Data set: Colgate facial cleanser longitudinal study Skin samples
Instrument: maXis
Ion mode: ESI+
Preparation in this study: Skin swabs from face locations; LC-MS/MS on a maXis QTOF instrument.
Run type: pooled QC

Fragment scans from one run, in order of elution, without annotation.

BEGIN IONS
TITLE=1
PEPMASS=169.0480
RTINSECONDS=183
109.0261 91
151.0954 512
169.0504 999
END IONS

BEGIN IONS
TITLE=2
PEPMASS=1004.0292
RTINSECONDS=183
84.0826 94
297.1963 60
489.1435 85
603.3971 53
621.9064 70
694.1173 55
901.9648 132
903.0142 64
922.9924 55
925.9026 60
943.9943 999
945.0104 295
945.9807 45
END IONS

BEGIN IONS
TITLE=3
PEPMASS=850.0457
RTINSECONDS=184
216.9545 42
227.9199 55
247.1363 41
248.9242 74
291.9378 43
299.9260 56
332.9810 46
335.9511 55
583.9818 43
651.0140 53
655.9741 59
675.9727 160
695.9919 71
808.0047 999
809.0078 100
850.0504 268
END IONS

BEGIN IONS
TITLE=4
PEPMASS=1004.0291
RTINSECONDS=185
84.0816 347
340.2263 68
378.1383 62
451.2368 59
480.8689 70
501.0015 67
507.5895 62
520.3074 98
520.7058 47
616.9090 42
715.0141 142
728.1319 42
762.9507 54
789.9918 46
908.9484 50
943.1603 50
943.9971 999
945.0016 187
END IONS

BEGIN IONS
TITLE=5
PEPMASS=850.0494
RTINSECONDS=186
245.9356 46
248.9130 46
319.9312 70
328.9588 54
431.9579 42
451.9587 58
461.0000 42
471.9558 95
523.9713 41
543.9505 135
563.9630 58
583.9761 46
655.9476 45
655.9999 50
675.9875 76
808.0021 999
808.9997 198
850.0451 565
END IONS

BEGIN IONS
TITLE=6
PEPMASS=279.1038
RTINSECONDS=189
95.0788 90
102.0646 189
107.0716 401
121.0984 181
138.0623 195
149.0238 271
157.0352 195
172.1431 209
173.0427 999
179.1417 206
181.0372 116
205.0924 147
211.0063 166
211.2421 51
217.1147 56
219.1274 192
221.2301 45
233.1460 127
240.2319 192
261.1129 59
261.2480 251
261.3021 56
END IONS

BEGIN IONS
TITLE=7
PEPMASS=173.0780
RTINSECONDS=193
109.0739 34
112.0366 137
130.1366 36
132.0065 143
151.0030 125
155.1044 141
159.0589 133
169.0582 109
173.0787 999
END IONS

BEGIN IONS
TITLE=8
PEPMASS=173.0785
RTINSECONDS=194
150.0221 68
173.0776 999
END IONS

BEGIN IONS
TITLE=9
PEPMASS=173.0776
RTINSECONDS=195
96.0976 23
115.9769 66
116.0003 100
130.9858 64
140.0008 78
154.9974 56
155.1056 94
173.0795 999
END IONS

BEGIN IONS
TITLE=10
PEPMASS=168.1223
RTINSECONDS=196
84.9589 249
141.0569 381
144.9783 246
151.0978 999
END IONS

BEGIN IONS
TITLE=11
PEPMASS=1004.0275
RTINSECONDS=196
84.0736 115
398.9316 44
436.8022 63
465.7051 50
526.8295 70
719.9268 66
729.2888 52
873.7844 67
943.9922 999
945.0009 243
945.9985 46
965.9186 50
END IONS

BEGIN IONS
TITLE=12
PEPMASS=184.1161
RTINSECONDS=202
155.0673 295
161.0994 999
162.1119 352
165.0918 393
168.1118 433
179.1087 653
END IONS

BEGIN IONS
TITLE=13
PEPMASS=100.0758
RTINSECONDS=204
99.2681 30
100.0405 105
100.0773 999
100.1111 80
END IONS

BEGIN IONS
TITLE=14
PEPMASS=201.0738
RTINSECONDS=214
84.0743 131
91.0412 211
116.0026 270
158.9681 481
183.1375 416
183.1740 292
201.0763 999
END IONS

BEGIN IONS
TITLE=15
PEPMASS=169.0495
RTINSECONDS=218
127.0750 228
141.0492 98
151.0983 999
155.0304 157
163.0148 50
169.0484 655
END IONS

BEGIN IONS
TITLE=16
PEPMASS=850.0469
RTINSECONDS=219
227.9296 58
245.9308 64
290.9256 53
309.1777 59
329.9885 53
409.9507 46
410.9869 60
460.9831 56
523.2591 60
543.9495 66
563.9644 73
583.9675 73
655.9601 60
675.9871 189
808.0004 999
809.0010 278
809.9904 74
850.0444 765
END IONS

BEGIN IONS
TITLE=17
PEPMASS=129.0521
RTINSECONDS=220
88.0421 138
129.0525 999
END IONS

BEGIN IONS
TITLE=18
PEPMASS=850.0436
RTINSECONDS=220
223.9340 51
228.9095 66
230.9275 66
246.9238 42
254.0674 64
254.9725 51
266.9347 50
282.9706 46
294.0634 42
299.9327 72
309.9709 41
317.9362 73
319.9387 68
334.9333 67
366.9687 40
377.1414 43
383.9697 54
515.9578 44
523.9653 62
543.9563 56
675.9727 66
676.0303 41
808.0024 999
808.9951 228
850.0469 462
END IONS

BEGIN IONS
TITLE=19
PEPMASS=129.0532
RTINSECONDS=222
129.0541 999
END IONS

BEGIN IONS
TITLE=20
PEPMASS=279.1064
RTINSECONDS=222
87.0445 223
105.0716 239
149.0210 999
173.0414 533
173.1194 102
174.0474 172
189.0460 165
193.8967 71
203.9019 71
245.0308 239
261.2333 294
277.0994 262
END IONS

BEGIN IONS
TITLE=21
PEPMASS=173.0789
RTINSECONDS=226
122.0225 119
150.0181 151
155.0712 124
155.1029 338
155.1262 128
173.0805 999
END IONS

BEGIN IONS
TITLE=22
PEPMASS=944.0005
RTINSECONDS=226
289.0951 59
336.8866 29
401.0999 98
410.1852 68
438.9598 111
610.8972 74
629.2538 37
630.4925 35
782.7824 72
843.1139 49
905.6248 72
917.9788 41
943.9965 999
END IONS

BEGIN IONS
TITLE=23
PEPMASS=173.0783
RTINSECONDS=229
103.0740 22
131.1284 22
154.0875 72
155.0638 126
173.0793 999
END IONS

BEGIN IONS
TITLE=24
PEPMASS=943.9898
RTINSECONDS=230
137.1246 27
265.1554 81
279.8119 27
371.8409 79
411.9456 16
567.9536 49
572.9529 60
590.0455 63
601.1951 52
634.0105 34
720.3435 57
831.1790 27
840.9737 49
855.0823 87
924.7089 22
938.3843 42
944.0018 999
END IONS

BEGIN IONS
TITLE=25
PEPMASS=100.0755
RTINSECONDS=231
100.0756 999
100.1145 124
END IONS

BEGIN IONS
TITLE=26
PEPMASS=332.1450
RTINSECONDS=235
149.0600 999
174.8237 143
185.1261 148
275.0837 130
290.0384 112
309.1253 54
316.1260 112
316.2814 45
END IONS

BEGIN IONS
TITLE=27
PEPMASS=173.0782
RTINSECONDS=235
144.9828 102
150.0195 98
173.0774 999
END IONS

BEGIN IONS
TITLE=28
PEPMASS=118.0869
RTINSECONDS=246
107.5391 209
118.0876 999
END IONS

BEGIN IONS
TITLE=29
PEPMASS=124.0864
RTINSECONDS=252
90.0758 60
107.0687 80
124.0860 999
END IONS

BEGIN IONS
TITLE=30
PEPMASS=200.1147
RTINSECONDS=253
91.0341 615
92.0424 756
92.0702 628
101.0554 999
155.1033 628
176.9590 474
END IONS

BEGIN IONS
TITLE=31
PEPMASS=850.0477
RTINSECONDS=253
248.9256 72
265.1423 41
348.9663 45
544.9580 54
635.9558 43
655.9824 87
675.9986 48
808.0021 999
809.0063 229
850.0477 391
END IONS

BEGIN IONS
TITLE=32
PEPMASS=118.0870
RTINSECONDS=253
118.0839 999
118.1194 179
END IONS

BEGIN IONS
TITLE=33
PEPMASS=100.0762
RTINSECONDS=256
100.0772 999
100.1127 166
END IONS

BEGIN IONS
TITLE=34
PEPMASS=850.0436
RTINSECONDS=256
236.9587 41
245.9385 40
248.9177 47
267.0704 53
288.0156 53
353.9878 45
359.9666 42
451.9525 40
523.8723 43
626.9736 40
675.9800 133
708.9999 48
807.9974 999
809.0062 297
845.9648 44
850.0562 330
END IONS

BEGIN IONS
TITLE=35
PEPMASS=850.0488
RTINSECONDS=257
543.9631 46
675.9833 92
808.0029 999
809.0032 183
850.0510 548
END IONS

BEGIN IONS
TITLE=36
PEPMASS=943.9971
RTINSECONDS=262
214.9857 87
328.8947 70
333.0191 59
333.8830 78
402.9058 51
511.7426 76
621.2541 76
635.0643 38
689.8841 53
696.9161 46
732.8492 27
812.5111 49
824.1672 65
839.0212 114
887.1447 46
894.0322 70
944.0005 999
END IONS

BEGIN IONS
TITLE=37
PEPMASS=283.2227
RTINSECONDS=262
101.0589 195
139.1114 250
193.2079 53
200.0203 130
213.1980 139
225.2265 159
237.0812 150
243.2290 298
267.1468 189
275.9549 115
283.2241 999
END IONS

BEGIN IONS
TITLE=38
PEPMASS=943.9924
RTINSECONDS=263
82.0761 28
112.9047 28
252.1619 97
313.0690 17
329.9023 110
343.9018 29
352.8756 78
359.9967 58
366.8272 75
384.9333 28
433.7175 28
439.9904 28
471.9864 41
517.0466 89
542.7109 40
589.3774 41
638.0451 75
707.9764 60
782.1290 78
832.1936 28
839.4343 21
851.8246 43
882.0570 40
943.9809 999
END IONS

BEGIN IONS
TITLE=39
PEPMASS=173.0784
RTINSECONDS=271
86.0936 38
128.0734 136
150.0098 40
151.0119 217
173.0777 999
END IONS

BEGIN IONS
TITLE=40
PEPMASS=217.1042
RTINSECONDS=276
93.0697 237
156.1407 114
178.9555 47
201.1499 122
217.1070 999
END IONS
